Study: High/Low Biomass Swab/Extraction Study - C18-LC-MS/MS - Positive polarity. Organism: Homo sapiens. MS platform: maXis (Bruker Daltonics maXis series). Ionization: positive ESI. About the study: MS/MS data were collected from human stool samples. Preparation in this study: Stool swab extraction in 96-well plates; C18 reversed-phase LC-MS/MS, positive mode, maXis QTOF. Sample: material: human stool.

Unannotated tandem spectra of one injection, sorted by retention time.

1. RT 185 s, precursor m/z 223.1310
# Product m/z|int
223.1314|999
137.0601|139
163.1088|125
207.1355|116
121.1000|108
149.0569|103
213.1099|99
127.0794|95
123.0815|92
181.0874|88
135.0878|83
151.0662|81
129.1000|80
164.0714|80

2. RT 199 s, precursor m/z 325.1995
# Product m/z|int
325.1978|999
230.0699|520
222.0832|429
105.0330|320
181.0486|240
309.2056|200
267.0522|142
323.1786|140
181.0868|121
307.1860|118
165.0880|117
309.1624|102
125.0928|99
189.1271|95

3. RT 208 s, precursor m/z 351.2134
# Product m/z|int
351.2126|999
349.1943|117
247.1026|116
333.2011|116
349.1676|100
99.0432|98
125.0969|83
315.1752|83
246.0999|82
293.1681|78
230.0712|75
209.1119|69
290.2113|64
317.1282|62

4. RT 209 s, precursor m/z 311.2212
# Product m/z|int
95.0847|999
293.2150|732
225.1145|718
190.1007|681
121.0999|672
137.0952|621
295.1891|621
149.1281|607
155.1085|599
143.1038|575
169.0856|575
139.0781|552
230.0690|543
165.1300|534

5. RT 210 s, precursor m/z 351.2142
# Product m/z|int
351.2153|999
235.0928|91
333.2053|84
183.1018|58
349.2011|56
251.1243|53
349.1630|53
226.1049|52
307.1506|50
105.0336|44
167.0739|44
121.0395|43
99.0430|41
157.0902|41

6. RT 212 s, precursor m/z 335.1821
# Product m/z|int
335.1843|999
181.0497|118
249.1611|105
107.0492|100
333.1613|93
143.1004|91
204.0912|91
280.0930|91
182.0601|89
127.0736|87
324.6718|84
183.1063|83
211.8147|82
169.1213|81

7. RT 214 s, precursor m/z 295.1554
# Product m/z|int
295.1534|999
277.1531|178
211.0762|118
175.1130|108
107.0853|95
167.1106|87
279.1477|86
183.1374|85
151.1122|71
157.0964|71
85.0653|70
153.0892|69
159.1180|67
217.1548|61

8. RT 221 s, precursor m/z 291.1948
# Product m/z|int
273.1847|999
291.1925|955
125.0949|795
101.0588|700
249.1141|674
155.0016|649
145.1015|624
270.0907|585
147.1171|573
131.0861|554
193.0994|554
205.1207|496
152.1142|490
156.9956|484

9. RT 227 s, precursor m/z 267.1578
# Product m/z|int
267.1565|999
249.1499|226
251.2081|138
225.1405|137
171.1173|129
174.1301|103
230.1380|102
127.1140|100
91.0543|95
92.0664|94
123.0822|94
139.0836|92
143.1030|91
180.0725|89

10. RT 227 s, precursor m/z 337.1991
# Product m/z|int
337.1997|999
335.1830|105
319.1537|53
335.1281|50
319.1827|48
97.0658|39
270.0988|38
301.2032|38
235.1720|37
183.1053|37
85.0661|35
277.2192|35
231.1039|35
249.1156|35

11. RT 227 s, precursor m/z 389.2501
# Product m/z|int
389.2499|999
373.1921|148
245.1363|112
387.1415|110
197.0851|99
167.0713|89
291.1026|83
387.1935|82
191.1086|78
173.1008|74
233.0741|71
125.0947|70
111.0455|68
259.0779|65

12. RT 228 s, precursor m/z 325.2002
# Product m/z|int
125.0978|999
153.0932|994
307.1885|855
155.1059|849
291.1944|844
309.1711|812
325.1959|737
109.1017|684
323.1828|614
177.0968|609
99.0439|599
173.0901|593
141.0925|577
197.1181|577

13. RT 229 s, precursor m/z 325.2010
# Product m/z|int
325.1968|999
309.2117|730
109.0635|618
141.0914|593
289.1800|589
247.1220|564
308.2182|564
323.1830|551
135.1213|543
119.0841|526
323.1450|501
209.1170|498
173.1353|477
291.1942|456

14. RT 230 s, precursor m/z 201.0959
# Product m/z|int
201.0992|999
107.0841|441
179.0785|403
119.0869|392
115.0450|381
191.0424|375
126.0618|364
141.0920|359
95.0896|353
109.0829|353
137.0905|337
178.0477|337
155.1011|320
115.9745|315

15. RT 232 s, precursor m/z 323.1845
# Product m/z|int
323.1818|999
321.1663|813
307.1835|572
153.0916|492
99.0819|489
239.1336|438
245.1540|416
121.0629|397
125.0938|368
179.1078|368
197.1201|346
289.1775|328
141.0907|321
163.0770|310

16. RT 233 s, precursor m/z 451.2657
# Product m/z|int
451.2659|999
449.2535|375
431.2267|115
227.1293|111
335.1861|109
393.2153|108
435.2651|92
163.1125|92
167.1055|92
333.2067|92
245.1353|91
233.1091|86
233.0796|86
293.1698|85

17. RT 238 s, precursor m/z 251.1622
# Product m/z|int
251.1615|999
234.1521|48
123.0428|37
229.9991|32
203.1380|31
230.1172|29
89.0599|29
231.0949|29
226.0960|28
169.1195|28
135.0844|27
201.0714|27
174.1011|27
134.0626|26

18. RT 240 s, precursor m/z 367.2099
# Product m/z|int
367.2083|999
365.1946|396
365.1456|244
149.0640|171
175.1120|167
349.2060|165
201.0889|158
101.0579|155
145.1005|152
351.2578|146
307.1841|144
259.1364|132
153.0883|131
267.1637|131

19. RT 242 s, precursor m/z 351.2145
# Product m/z|int
351.2137|999
349.1978|195
123.0793|92
209.1156|86
349.1555|70
291.1577|48
131.0842|48
333.2061|48
250.0843|44
125.0580|41
93.0692|40
107.0873|40
183.1043|40
173.1388|37

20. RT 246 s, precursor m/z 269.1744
# Product m/z|int
269.1705|999
251.2038|486
93.0672|356
107.0847|353
123.0825|349
149.1314|307
95.0837|304
247.1095|297
251.1663|287
167.1453|284
159.1137|281
195.1171|238
133.1029|235
203.1491|232

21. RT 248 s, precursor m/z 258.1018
# Product m/z|int
258.1021|999
163.0770|174
197.0128|168
164.0798|151
105.0343|143
179.0010|115
160.9901|95
212.2016|74
215.0219|66
239.1279|59
106.0358|54
223.1387|42
115.0063|41
240.1290|40

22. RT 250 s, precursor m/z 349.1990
# Product m/z|int
349.1992|999
114.0935|133
333.2072|103
167.1003|101
315.1912|91
229.1111|74
293.1714|73
127.0758|62
139.1109|61
347.1934|61
347.2292|58
181.1203|58
99.0467|55
231.0541|55

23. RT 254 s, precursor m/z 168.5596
# Product m/z|int
105.0346|999
166.0598|558
157.0529|454
148.0480|338
106.0373|289
112.9899|259
130.9775|197
150.0663|185
95.0887|170
148.9948|155
133.0976|138
110.9766|133
151.1570|126
134.9759|123

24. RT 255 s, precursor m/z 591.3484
# Product m/z|int
353.2304|999
261.1097|911
262.1152|166
354.2333|164
351.2175|93
351.1737|69
349.1989|66
350.2023|56
355.2289|53
259.0900|51
426.2236|49
350.2263|44
177.1094|43
263.1233|43

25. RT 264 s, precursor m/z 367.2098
# Product m/z|int
367.2068|999
365.2313|466
99.0424|457
365.1927|387
139.0765|357
349.1995|351
331.2254|346
183.1046|334
171.0870|316
133.1037|296
159.1217|275
127.0808|258
333.2395|255
172.0688|252

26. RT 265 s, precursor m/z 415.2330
# Product m/z|int
415.2306|999
97.1000|261
107.0845|209
189.1099|195
399.2404|183
171.1013|165
209.1156|144
249.1526|141
125.0969|139
397.2195|124
119.0870|115
127.1107|111
379.2485|111
191.0687|110

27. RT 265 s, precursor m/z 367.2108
# Product m/z|int
367.2099|999
365.1334|541
365.1858|524
99.0459|478
173.0978|388
198.1470|378
119.0833|355
307.1845|329
349.1988|319
101.0588|315
143.1076|312
251.1661|295
351.1953|295
291.1948|289

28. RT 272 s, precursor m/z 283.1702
# Product m/z|int
107.0487|999
249.1422|272
109.1032|242
121.0979|242
108.0492|228
265.1785|221
253.0867|196
189.1285|193
229.0863|179
248.1046|175
271.1581|175
233.0750|168
254.1537|165
93.0744|163

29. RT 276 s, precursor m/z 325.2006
# Product m/z|int
291.1943|999
325.1997|992
247.1753|834
141.0907|776
109.0995|755
151.0776|755
189.1126|755
171.1039|726
223.1357|697
289.1852|697
185.0986|676
305.2118|661
175.1467|618
181.0929|618

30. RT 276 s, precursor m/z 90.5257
# Product m/z|int
79.0173|999
88.0235|575

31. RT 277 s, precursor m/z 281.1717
# Product m/z|int
281.1741|999
211.0766|282
225.0902|183
151.1202|178
263.1671|178
199.0724|167
239.1058|152
206.1535|133
211.1094|133
159.1188|131
216.0700|131
138.1308|127
155.1601|126
178.1008|126

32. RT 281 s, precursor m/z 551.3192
# Product m/z|int
551.3166|999
549.3729|769
549.3059|745
335.1874|394
265.1420|325
227.1262|294
305.1503|275
139.1106|263
245.1416|251
351.2187|242
548.3157|216
533.3187|211
503.2929|206
179.1050|197

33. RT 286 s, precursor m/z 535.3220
# Product m/z|int
535.3228|999
533.3054|597
477.2884|258
335.1820|255
420.2456|199
419.2375|181
121.0979|162
393.2217|158
227.1301|145
515.2986|143
293.1341|142
533.3635|136
137.0952|135
517.3107|127

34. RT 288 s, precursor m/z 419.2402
# Product m/z|int
419.2393|999
227.1268|284
399.2321|192
401.2561|183
417.2596|179
385.2385|128
228.1254|108
125.0946|101
229.1425|92
339.7492|86
114.0895|81
245.1346|81
381.2127|81
400.2422|77

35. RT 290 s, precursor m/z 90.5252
# Product m/z|int
88.0226|999
79.0180|522
85.5196|292
90.5237|243
88.0440|86

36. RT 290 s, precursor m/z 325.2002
# Product m/z|int
325.1978|999
323.1871|892
289.1831|739
205.1239|581
109.1028|553
137.0992|548
91.0504|539
306.1774|511
135.0796|465
149.0960|460
151.0747|460
307.2184|441
121.0651|418
211.0660|381

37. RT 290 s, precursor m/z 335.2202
# Product m/z|int
335.2196|999
149.0603|167
319.1889|145
295.1318|137
137.0952|134
287.1478|131
304.1465|126
232.1085|121
189.0498|117
205.1150|117
236.0899|117
125.0259|113
209.1237|110
319.2281|110

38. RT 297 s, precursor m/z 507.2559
# Product m/z|int
261.1095|999
505.2770|246
267.1574|147
262.1148|146
505.3107|123
263.1177|83
269.1362|79
261.1479|67
107.0814|59
489.3279|59
97.9176|58
185.1040|58
394.2180|57
263.1672|56

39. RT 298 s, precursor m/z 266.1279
# Product m/z|int
140.0017|999
210.0637|878
249.1409|742
209.0976|711
203.1362|689
247.1346|681
209.0545|621
209.1212|567
89.0217|515
175.1177|515
219.0552|515
165.1144|507
149.0255|492
244.1370|484

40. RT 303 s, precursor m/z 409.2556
# Product m/z|int
409.2551|999
125.0970|356
407.2515|346
167.1042|227
93.0700|176
393.2668|160
205.1165|158
226.2185|158
183.1374|147
375.3080|147
173.0977|142
145.1004|140
166.0867|129
351.2141|129

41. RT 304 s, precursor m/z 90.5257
# Product m/z|int
88.0225|999
90.5269|570
85.5177|366

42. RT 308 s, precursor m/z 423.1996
# Product m/z|int
423.1998|999
421.2600|161
233.0819|109
141.0919|93
121.0980|85
235.1627|83
405.2705|83
421.2959|83
407.2331|81
280.1863|74
97.0657|74
209.1199|73
248.0922|72
398.2036|70

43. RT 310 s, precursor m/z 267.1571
# Product m/z|int
267.1579|999
159.1202|171
249.1447|158
205.1207|129
251.2016|120
226.0003|117
214.1315|108
183.1428|104
214.0894|104
220.0827|104
261.3257|101
209.1639|99
221.1635|99
227.1285|95

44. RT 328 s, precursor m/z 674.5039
# Product m/z|int
674.5062|999
657.4776|467
117.0908|395
175.1324|337
227.1350|292
363.2114|238
365.1318|185
285.0996|172
191.1098|159
175.0704|154
365.2297|147
233.1718|142
421.2284|142
658.4868|136

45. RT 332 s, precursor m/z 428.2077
# Product m/z|int
114.0918|999
149.0606|157
115.0946|143
426.1636|82
150.0613|74
145.1004|46
116.0700|37
266.2014|34
105.0733|27
232.1569|27
267.0877|27
153.0978|26
249.1674|26
87.1044|26

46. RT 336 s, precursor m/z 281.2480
# Product m/z|int
281.2458|999
165.1256|766
111.1167|737
97.1021|704
245.2237|631
95.0855|576
109.1005|569
161.1290|561
83.0867|460
141.1252|441
263.2368|441
175.1482|434
167.1402|423
97.0638|419

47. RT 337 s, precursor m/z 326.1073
# Product m/z|int
326.1082|999
149.0598|758
105.0338|658
226.2195|193
121.0980|152
291.2007|147
309.2006|141
306.1471|121
311.0643|116
303.0707|112
185.1224|103
139.1140|102
255.1788|99
314.6658|93

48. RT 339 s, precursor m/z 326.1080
# Product m/z|int
149.0595|999
326.1066|867
105.0341|433
291.1938|187
189.1116|147
171.1114|146
150.0623|131
309.2378|129
292.2881|122
147.0829|117
309.1888|112
150.0978|111
99.0455|107
179.1039|107

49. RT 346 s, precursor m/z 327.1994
# Product m/z|int
327.1989|999
185.0271|449
153.0868|334
157.0954|320
291.1910|313
293.2083|306
309.1983|306
225.1448|303
99.9646|268
215.1380|261
293.2545|261
101.0629|251
307.2190|247
91.0561|244

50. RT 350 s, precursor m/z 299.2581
# Product m/z|int
280.2360|999
109.0973|943
151.1542|859
141.1260|775
279.2334|691
114.0915|672
135.1189|663
152.1287|654
127.1098|635
139.1114|625
237.1024|625
86.0941|607
105.0691|598
121.0978|598

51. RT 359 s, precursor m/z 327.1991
# Product m/z|int
327.1979|999
163.0740|613
213.0503|544
167.0883|472
156.9909|454
269.1206|407
296.2921|390
91.0537|386
171.0099|373
149.0624|360
81.0724|352
251.1641|343
98.9866|330
95.0846|317

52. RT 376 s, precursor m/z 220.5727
# Product m/z|int
105.0338|999
209.0640|712
163.0763|552
160.9927|355
197.0103|343
179.0028|303
215.0221|278
218.0684|240
168.9947|132
217.0435|125
209.0254|120
211.0688|118
121.1001|117
162.0022|117

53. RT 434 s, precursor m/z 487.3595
# Product m/z|int
487.3610|999
485.3481|62
467.3864|47
406.3532|43
305.1981|36
469.3417|36
166.0868|34
183.1079|34
405.3588|33
227.1616|32
267.2113|32
279.1623|31
425.3395|31
133.0700|31

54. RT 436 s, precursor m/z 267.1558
# Product m/z|int
267.1572|999
186.1082|189
172.0964|182
197.1246|106
249.1475|101
173.1007|99
223.1429|97
208.0916|94
247.1034|94
209.2184|92
211.1439|92
211.1092|90
251.2019|90
164.1144|88

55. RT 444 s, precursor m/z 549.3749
# Product m/z|int
549.3752|999
546.4029|174
547.4102|85
337.1030|73
547.3624|72
471.3660|60
338.1141|53
133.0913|42
186.1278|39
339.1337|37
309.1736|36
227.1343|32
233.0748|30
505.1719|28

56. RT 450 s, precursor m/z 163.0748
# Product m/z|int
122.0868|999
135.9663|821
106.0363|725
111.0248|712
105.0343|630
122.0582|506
125.0438|68

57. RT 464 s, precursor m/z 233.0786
# Product m/z|int
233.0776|999
172.0980|179
109.0351|72
173.1018|67
191.1110|64
161.0722|63
110.0318|61
130.0869|58
228.0612|58
87.0429|48
199.1367|44
142.0842|43
159.0073|43
219.0632|26

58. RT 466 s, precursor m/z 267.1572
# Product m/z|int
267.1571|999
172.0961|85
186.1142|82
97.1049|58
83.0917|52
113.0260|52
189.1675|52
125.0949|48
208.0900|47
155.0487|46
101.0674|44
145.1005|42
182.1245|42
194.1133|42

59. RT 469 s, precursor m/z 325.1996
# Product m/z|int
325.1987|999
265.2519|134
149.1348|106
155.1031|94
115.9510|92
171.1493|92
280.0898|86
81.0724|85
101.0608|85
303.6682|85
201.1846|81
135.1236|80
112.9858|78
246.0140|77

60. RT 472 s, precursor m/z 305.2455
# Product m/z|int
305.2492|999
107.0699|256
266.0785|239
146.0842|221
260.1190|213
289.2638|213
267.0165|209
149.1326|204
291.1136|200
138.8867|191
187.0733|191
198.0920|191
227.1288|191
169.0414|187

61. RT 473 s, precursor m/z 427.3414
# Product m/z|int
427.3396|999
95.0878|214
381.3112|151
175.1127|150
383.3288|150
425.2943|143
161.1340|134
422.2906|126
367.3447|123
171.0117|110
211.1529|105
425.3439|102
113.0584|101
177.1127|99

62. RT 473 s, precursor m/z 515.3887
# Product m/z|int
515.3917|999
477.3336|122
483.3649|107
513.3480|89
475.3151|85
512.3301|80
453.3321|74
474.3378|65
257.2538|62
145.8968|61
344.2575|61
385.1800|60
477.3997|59
144.0750|58

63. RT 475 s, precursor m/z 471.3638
# Product m/z|int
471.3615|999
469.3623|182
195.1309|147
411.3249|142
179.0651|130
155.1029|127
460.8377|125
469.3297|124
121.0672|122
348.7274|117
257.2342|112
463.3133|110
146.0959|105
85.0989|104

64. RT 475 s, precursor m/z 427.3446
# Product m/z|int
427.3391|999
149.1347|78
187.1534|78
110.0948|70
99.0798|57
135.1143|55
281.2419|55
411.3634|48
162.1312|47
189.1617|46
275.1998|46
98.0671|45
218.1959|45
415.2390|45

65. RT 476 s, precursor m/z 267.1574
# Product m/z|int
267.1564|999
249.1415|185
186.1119|165
172.0935|111
135.0788|81
109.1016|79
265.1353|79
193.1173|69
124.1228|64
201.0803|62
209.0834|57
200.1200|56
163.1506|55
186.9073|55

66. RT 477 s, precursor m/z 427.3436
# Product m/z|int
427.3380|999
201.1626|386
425.3424|286
275.2697|270
411.3607|170
411.4277|164
425.2859|154
143.1100|144
135.1190|138
281.2355|138
133.1039|136
192.2066|136
95.0849|128
119.0804|128

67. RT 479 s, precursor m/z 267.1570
# Product m/z|int
267.1571|999
172.0991|123
186.1128|116
249.1498|86
194.0882|58
169.1265|54
178.9242|54
155.1452|52
209.1926|52
203.8356|51
123.1191|47
209.1150|46
97.1049|45
134.1363|44

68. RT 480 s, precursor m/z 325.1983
# Product m/z|int
325.1984|999
266.2555|330
283.2575|278
129.1001|195
235.7757|190
153.9488|188
127.1512|185
323.1187|155
242.9022|150
99.1155|145
163.1454|145
111.1169|143
296.2134|138
84.0896|135

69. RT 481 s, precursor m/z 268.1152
# Product m/z|int
186.1140|999
268.1127|802
172.0963|418
74.9226|372
232.1477|281
99.0462|270
222.1520|270
200.1227|262
187.1192|255
249.1412|251
109.0974|247
203.1322|239
102.0626|236
233.2274|217

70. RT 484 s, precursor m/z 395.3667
# Product m/z|int
157.1003|999
395.3625|819
393.3397|749
159.1181|679
276.2695|599
339.3023|599
261.1167|589
172.1186|579
350.3258|559
121.1026|549
173.0977|549
211.2276|549
258.1886|539
213.1582|519

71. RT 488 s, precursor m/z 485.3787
# Product m/z|int
485.3785|999
255.1142|70
172.1131|64
87.0432|60
377.2377|59
483.2557|58
206.0758|57
251.1372|57
420.3315|55
481.5440|54
316.2902|51
317.7735|51
267.1724|50
419.3497|50

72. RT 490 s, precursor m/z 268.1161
# Product m/z|int
268.1196|999
172.0952|740
186.1109|584
249.1463|553
101.0560|321
208.0942|321
187.1141|317
95.1052|308
95.0839|299
107.0884|276
249.1111|276
224.1184|272
97.1055|268
125.0972|263

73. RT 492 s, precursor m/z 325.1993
# Product m/z|int
325.2006|999
323.1851|451
89.0599|325
261.8950|253
308.2378|253
212.8781|245
245.8955|228
93.0667|223
185.1555|219
111.1149|215
146.9577|211
200.1792|202
144.1226|194
285.2860|185

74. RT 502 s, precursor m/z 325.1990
# Product m/z|int
325.1972|999
285.2787|719
267.2660|296
97.1029|205
286.2827|186
303.2906|127
173.1580|90
213.1973|84
265.1451|84
271.1321|84
89.0731|83
227.9864|83
131.1026|82
168.1429|79

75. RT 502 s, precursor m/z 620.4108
# Product m/z|int
620.4104|999
618.4328|591
617.9362|456
609.4187|350
609.9124|225
144.0784|201
133.0876|183
521.3832|150
89.0618|145
333.7079|137
166.0925|130
175.1100|128
311.9525|127
166.1226|123

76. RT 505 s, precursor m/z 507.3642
# Product m/z|int
507.3627|999
267.1552|217
195.0994|140
261.1088|126
251.1197|119
163.7963|102
89.0624|99
268.1180|98
362.2104|97
262.1141|84
468.1096|78
501.7909|76
125.0971|71
383.3167|70

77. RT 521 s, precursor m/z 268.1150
# Product m/z|int
268.1154|999
186.1127|825
172.0964|321
87.0461|293
249.1438|291
250.1487|207
101.0588|168
95.0857|158
249.1203|149
185.0824|147
137.1371|133
128.8563|130
161.9542|126
186.1415|119

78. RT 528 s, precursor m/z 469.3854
# Product m/z|int
469.3895|999
85.0624|64
133.1068|57
261.1502|55
267.1610|51
261.1111|50
371.1726|50
175.0574|49
233.0806|49
384.2673|48
450.3651|48
155.0512|47
467.1639|47
284.8314|46

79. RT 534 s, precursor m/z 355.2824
# Product m/z|int
355.2819|999
353.3529|194
177.1100|114
166.0509|103
99.1195|96
353.2131|95
282.0598|92
229.0775|88
136.0706|87
232.2116|85
263.0418|85
100.1177|84
266.1270|82
126.1244|79

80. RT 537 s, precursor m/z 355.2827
# Product m/z|int
355.2825|999
353.3467|369
155.1775|153
212.0928|137
344.3534|133
287.1177|120
243.0823|106
295.0926|102
121.0980|95
314.2393|93
320.2487|93
180.0965|91
233.0729|91
311.1736|91

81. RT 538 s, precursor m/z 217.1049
# Product m/z|int
217.1051|999
80.9508|319
158.0823|208
145.0622|200
176.0954|193
176.1165|186
169.1163|179
198.1059|175
142.0631|172
174.1091|168
119.0566|161
173.1136|132
183.1035|132
199.0585|125

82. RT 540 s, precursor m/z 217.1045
# Product m/z|int
217.1046|999
80.9485|164
177.0859|156
158.0845|152
127.0749|144
184.7957|142
172.0950|137
87.0449|113
95.0798|104
175.1150|94
82.9430|91
188.1213|87
211.9448|84
124.0894|65

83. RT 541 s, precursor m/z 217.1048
# Product m/z|int
217.1018|999
204.1281|244
80.9490|236
188.0915|208
178.1220|201
160.0697|198
158.0761|187
200.0835|169
105.0652|166
159.0801|152
163.0872|148
174.1063|120
144.0963|67
177.0437|42

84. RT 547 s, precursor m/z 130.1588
# Product m/z|int
130.1584|999
112.1126|128
120.0305|121
98.9652|74
98.0299|31

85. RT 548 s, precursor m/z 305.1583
# Product m/z|int
226.1887|999
151.0714|949
243.1132|949
303.1417|811
178.1062|750
208.1273|712
287.2389|674
283.1427|662
193.0566|649
289.0951|637
200.1370|612
261.0656|574
227.0297|550
144.0677|512

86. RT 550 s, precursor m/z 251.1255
# Product m/z|int
251.1249|999
169.1239|207
138.0560|148
192.1018|148
108.9915|143
185.8839|140
117.1056|129
210.0504|126
80.9525|123
216.7594|123
249.1139|120
202.9028|112
214.0602|87
151.0859|78

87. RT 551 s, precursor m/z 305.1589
# Product m/z|int
305.1577|999
177.1417|174
186.1118|164
146.0938|146
240.0878|143
245.1604|135
204.1112|128
247.1724|128
298.0645|128
100.0222|125
285.2711|125
198.0695|123
249.1299|118
168.0579|115

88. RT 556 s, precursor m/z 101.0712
# Product m/z|int
101.0711|999
101.1068|200
100.9469|196
101.0508|72

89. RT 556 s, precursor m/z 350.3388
# Product m/z|int
350.3406|999
113.1295|221
199.0919|129
173.0742|127
296.2170|125
333.3094|125
111.1127|116
283.1492|116
334.3109|116
278.1930|114
187.0459|105
250.1380|105
160.0621|103
289.1998|103

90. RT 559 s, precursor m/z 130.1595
# Product m/z|int
130.1600|999
102.0647|145

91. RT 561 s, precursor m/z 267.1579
# Product m/z|int
267.1563|999
186.1111|253
172.0982|171
249.1480|86
194.0798|81
208.0884|46
173.1041|43
208.1275|42
180.1034|42
101.0592|38
203.8133|38
210.1085|38
227.0870|36
187.1142|35
